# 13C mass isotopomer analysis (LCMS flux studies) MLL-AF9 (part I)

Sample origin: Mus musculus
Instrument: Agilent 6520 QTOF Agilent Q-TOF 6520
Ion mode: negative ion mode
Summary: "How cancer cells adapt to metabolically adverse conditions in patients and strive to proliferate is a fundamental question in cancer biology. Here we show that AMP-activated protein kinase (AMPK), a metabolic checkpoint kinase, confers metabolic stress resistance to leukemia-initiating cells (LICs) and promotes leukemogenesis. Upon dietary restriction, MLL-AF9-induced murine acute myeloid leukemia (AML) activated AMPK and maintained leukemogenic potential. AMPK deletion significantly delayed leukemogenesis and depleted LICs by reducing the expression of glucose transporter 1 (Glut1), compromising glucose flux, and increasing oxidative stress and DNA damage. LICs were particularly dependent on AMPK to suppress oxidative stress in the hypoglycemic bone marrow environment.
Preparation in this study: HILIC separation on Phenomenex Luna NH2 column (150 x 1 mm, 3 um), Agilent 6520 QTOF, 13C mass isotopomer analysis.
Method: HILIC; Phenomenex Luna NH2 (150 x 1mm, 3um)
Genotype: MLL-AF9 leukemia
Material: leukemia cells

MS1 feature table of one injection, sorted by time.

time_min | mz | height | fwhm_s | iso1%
25.41 | 255.820 | 1.2e3 | 11 | -
25.66 | 198.955 | 1.9e3 | 35 | -
25.66 | 249.038 | 1.3e3 | 11 | -
25.67 | 217.003 | 1.4e3 | 82 | -
25.69 | 474.842 | 1.3e3 | 112 | -
25.82 | 310.902 | 2.3e3 | 33 | -
25.84 | 138.934 | 1.5e3 | 74 | -
25.89 | 318.888 | 1.8e3 | 39 | -
25.91 | 364.889 | 1.4e3 | 51 | -
25.92 | 198.954 | 2.3e3 | 31 | -
26.07 | 162.838 | 2.6e3 | 201 | -
26.11 | 275.931 | 1.2e3 | 5 | -
26.14 | 397.863 | 1.3e3 | 80 | -
26.17 | 294.885 | 1.4e3 | 11 | -
26.22 | 329.091 | 1.3e3 | 54 | -
26.24 | 388.131 | 1.2e3 | 109 | -
26.26 | 234.922 | 5.6e3 | 320 | -
26.29 | 274.880 | 2.0e3 | 132 | -
26.31 | 293.890 | 2.1e3 | 34 | -
26.31 | 275.932 | 1.3e3 | 9 | -
26.31 | 423.095 | 1.3e3 | 19 | -
26.32 | 233.924 | 4.9e3 | 338 | -
26.32 | 160.841 | 2.5e3 | 452 | -
26.32 | 249.034 | 1.4e3 | 13 | -
26.32 | 138.935 | 1.3e3 | 27 | -
26.34 | 310.901 | 3.7e3 | 32 | -
26.34 | 209.932 | 1.5e3 | 10 | -
26.34 | 352.857 | 1.3e3 | 71 | -
26.34 | 155.060 | 1.2e3 | 9 | -
26.36 | 176.046 | 1.2e3 | 63 | -
26.37 | 255.820 | 2.0e3 | 31 | -
26.37 | 437.106 | 1.3e3 | 12 | -
26.37 | 488.259 | 1.2e3 | 9 | -
26.39 | 155.946 | 5.5e3 | 256 | -
26.39 | 664.317 | 4.6e3 | 11 | 47
26.39 | 156.945 | 4.0e3 | 278 | -
26.39 | 197.807 | 2.7e3 | 85 | -
26.39 | 219.845 | 2.4e3 | 40 | -
26.39 | 294.889 | 1.7e3 | 37 | -
26.39 | 224.165 | 1.2e3 | 8 | -
26.44 | 195.810 | 2.3e3 | 12 | -
26.44 | 257.819 | 2.1e3 | 22 | -
26.44 | 221.842 | 1.8e3 | 25 | -
26.46 | 543.278 | 1.5e3 | 11 | -
26.47 | 721.339 | 1.4e3 | 8 | 70
26.47 | 719.348 | 1.2e3 | 9 | -
26.49 | 678.312 | 1.6e3 | 10 | -
26.49 | 703.334 | 1.6e3 | 10 | -
26.49 | 682.321 | 1.4e3 | 7 | -
26.49 | 545.284 | 1.3e3 | 18 | -
26.51 | 723.354 | 1.9e3 | 24 | -
26.51 | 692.334 | 1.6e3 | 9 | -
26.51 | 708.349 | 1.4e3 | 22 | -
26.51 | 710.343 | 1.4e3 | 24 | -
26.51 | 649.332 | 1.3e3 | 25 | -
26.51 | 370.867 | 1.2e3 | 65 | -
26.52 | 268.154 | 4.7e3 | 6 | -
26.52 | 680.319 | 2.2e3 | 11 | -
26.52 | 709.348 | 1.7e3 | 20 | -
26.52 | 681.330 | 1.7e3 | 11 | -
26.52 | 675.343 | 1.5e3 | 26 | -
26.52 | 736.355 | 1.4e3 | 10 | -
26.52 | 712.327 | 1.3e3 | 18 | -
26.54 | 705.344 | 2.1e3 | 12 | -
26.54 | 661.364 | 2.1e3 | 12 | -
26.54 | 665.330 | 1.6e3 | 52 | -
26.54 | 721.351 | 1.6e3 | 14 | -
26.54 | 634.253 | 1.6e3 | 41 | -
26.54 | 528.273 | 1.2e3 | 15 | -
26.56 | 707.351 | 2.4e3 | 14 | -
26.56 | 195.809 | 2.2e3 | 99 | -
26.56 | 689.356 | 2.1e3 | 10 | -
26.56 | 725.353 | 1.8e3 | 16 | -
26.56 | 527.277 | 1.8e3 | 44 | -
26.56 | 737.349 | 1.6e3 | 18 | -
26.56 | 634.265 | 1.6e3 | 16 | -
26.56 | 693.337 | 1.6e3 | 26 | -
26.56 | 683.333 | 1.5e3 | 34 | -
26.56 | 738.344 | 1.4e3 | 9 | -
26.56 | 769.360 | 1.4e3 | 8 | 73
26.56 | 694.325 | 1.3e3 | 17 | -
26.56 | 618.319 | 1.2e3 | 10 | -
26.56 | 649.325 | 1.2e3 | 10 | -
26.57 | 677.341 | 1.7e3 | 16 | -
26.57 | 855.428 | 1.6e3 | 17 | -
26.57 | 329.230 | 1.6e3 | 6 | -
26.57 | 711.338 | 1.5e3 | 22 | -
26.57 | 651.343 | 1.2e3 | 31 | -
26.57 | 617.346 | 1.2e3 | 27 | -
26.57 | 646.310 | 1.2e3 | 22 | -
26.59 | 451.301 | 2.2e3 | 6 | -
26.59 | 753.374 | 2.1e3 | 32 | -
26.59 | 662.325 | 2.0e3 | 13 | -
26.59 | 679.341 | 1.4e3 | 44 | -
26.59 | 530.294 | 1.3e3 | 46 | -
26.59 | 767.367 | 1.3e3 | 18 | -
26.59 | 856.418 | 1.2e3 | 17 | -
26.61 | 691.345 | 2.2e3 | 28 | -
26.61 | 699.347 | 1.7e3 | 6 | -
26.61 | 739.356 | 1.6e3 | 22 | -
26.61 | 479.296 | 1.6e3 | 5 | -
26.61 | 165.040 | 1.4e3 | 5 | -
26.61 | 695.336 | 1.4e3 | 32 | -
26.61 | 329.148 | 1.3e3 | 6 | -
26.61 | 741.353 | 1.3e3 | 30 | -
26.61 | 690.351 | 1.2e3 | 23 | -
26.61 | 701.350 | 1.2e3 | 8 | -
26.61 | 138.932 | 1.2e3 | 17 | -
26.61 | 192.067 | 1.2e3 | 12 | -
26.62 | 171.137 | 2.5e3 | 17 | -
26.62 | 272.182 | 2.0e3 | 5 | -
26.62 | 664.332 | 2.0e3 | 43 | -
26.62 | 309.168 | 1.8e3 | 6 | -
26.62 | 437.287 | 1.3e3 | 12 | -
26.64 | 529.286 | 2.6e3 | 34 | -
26.64 | 663.345 | 2.3e3 | 46 | -
26.64 | 837.424 | 2.2e3 | 21 | 66
26.64 | 873.411 | 1.6e3 | 34 | -
26.64 | 465.282 | 1.5e3 | 8 | -
26.64 | 471.256 | 1.4e3 | 92 | -
26.64 | 713.339 | 1.3e3 | 37 | -
26.64 | 947.440 | 1.3e3 | 21 | 73
26.64 | 698.333 | 1.2e3 | 14 | -
26.64 | 789.356 | 1.2e3 | 24 | -
26.66 | 503.272 | 3.5e3 | 67 | -
26.66 | 857.418 | 1.4e3 | 22 | -
26.66 | 875.416 | 1.4e3 | 16 | 58
26.66 | 504.268 | 1.3e3 | 21 | -
26.67 | 727.357 | 1.5e3 | 41 | 53
26.67 | 461.273 | 1.5e3 | 27 | -
26.67 | 502.254 | 1.4e3 | 28 | -
26.67 | 415.178 | 1.3e3 | 37 | -
26.69 | 635.352 | 1.8e3 | 49 | -
26.69 | 313.235 | 1.5e3 | 5 | -
26.71 | 661.370 | 2.7e3 | 43 | -
26.71 | 689.349 | 2.4e3 | 30 | -
26.71 | 697.345 | 2.3e3 | 51 | -
26.71 | 472.247 | 2.2e3 | 70 | -
26.71 | 755.373 | 2.0e3 | 33 | 58
26.71 | 699.354 | 1.9e3 | 36 | 52
26.71 | 330.977 | 1.7e3 | 6 | -
26.71 | 514.290 | 1.4e3 | 35 | -
26.72 | 315.253 | 4.7e3 | 7 | -
26.72 | 351.230 | 2.1e3 | 5 | -
26.72 | 505.270 | 1.7e3 | 39 | -
26.72 | 931.431 | 1.7e3 | 21 | -
26.72 | 929.440 | 1.4e3 | 12 | -
26.72 | 460.233 | 1.4e3 | 41 | -
26.72 | 477.265 | 1.3e3 | 37 | -
26.74 | 486.250 | 1.9e3 | 80 | -
26.74 | 677.335 | 1.5e3 | 18 | -
26.74 | 811.409 | 1.3e3 | 32 | -
26.76 | 514.670 | 4.7e3 | 8 | 50
26.76 | 199.168 | 2.6e3 | 9 | -
26.76 | 121.036 | 2.4e3 | 8 | -
26.76 | 1030.357 | 2.1e3 | 9 | 50
26.76 | 875.404 | 1.5e3 | 17 | -
26.76 | 501.661 | 1.4e3 | 9 | -
26.77 | 273.153 | 5.0e3 | 8 | -
26.77 | 517.269 | 2.1e3 | 27 | -
26.77 | 380.974 | 1.5e3 | 7 | -
26.79 | 516.276 | 1.3e3 | 28 | -
26.81 | 666.320 | 1.2e3 | 32 | -
26.82 | 501.264 | 3.1e3 | 54 | -
26.82 | 677.345 | 1.4e3 | 15 | -
26.84 | 531.281 | 1.7e3 | 72 | -
26.84 | 515.679 | 1.6e3 | 8 | -
26.84 | 430.976 | 1.4e3 | 8 | -
26.86 | 487.280 | 4.5e3 | 59 | -
26.86 | 455.132 | 4.0e3 | 10 | 33
26.86 | 363.054 | 1.6e3 | 10 | -
26.86 | 358.155 | 1.3e3 | 51 | -
26.87 | 456.131 | 1.7e3 | 9 | -
26.89 | 563.118 | 2.3e3 | 10 | -
26.89 | 439.287 | 2.0e3 | 8 | -
26.89 | 544.965 | 1.5e3 | 7 | -
26.89 | 679.217 | 1.5e3 | 6 | -
26.89 | 401.193 | 1.5e3 | 27 | -
26.89 | 433.291 | 1.4e3 | 46 | -
26.91 | 489.274 | 3.2e3 | 51 | 36
26.91 | 121.030 | 1.6e3 | 30 | -
26.91 | 565.112 | 1.4e3 | 8 | -
26.91 | 467.314 | 1.3e3 | 6 | -
26.92 | 515.279 | 3.1e3 | 68 | -
26.92 | 447.016 | 2.3e3 | 13 | -
26.92 | 504.273 | 1.5e3 | 20 | -
26.94 | 223.027 | 5.6e3 | 10 | 22
26.94 | 279.231 | 3.0e3 | 8 | -
26.94 | 346.066 | 2.3e3 | 10 | -
26.94 | 353.011 | 2.2e3 | 9 | -
26.94 | 253.217 | 1.8e3 | 8 | -
26.94 | 355.011 | 1.2e3 | 8 | -
26.94 | 594.965 | 1.2e3 | 9 | -
26.96 | 239.059 | 5.5e3 | 9 | -
26.96 | 241.217 | 3.8e3 | 7 | 26
26.96 | 247.041 | 3.5e3 | 37 | -
26.96 | 513.292 | 2.8e3 | 54 | -
26.96 | 594.959 | 1.2e3 | 8 | -
26.97 | 257.817 | 1.3e3 | 38 | -
26.97 | 516.280 | 1.2e3 | 10 | -
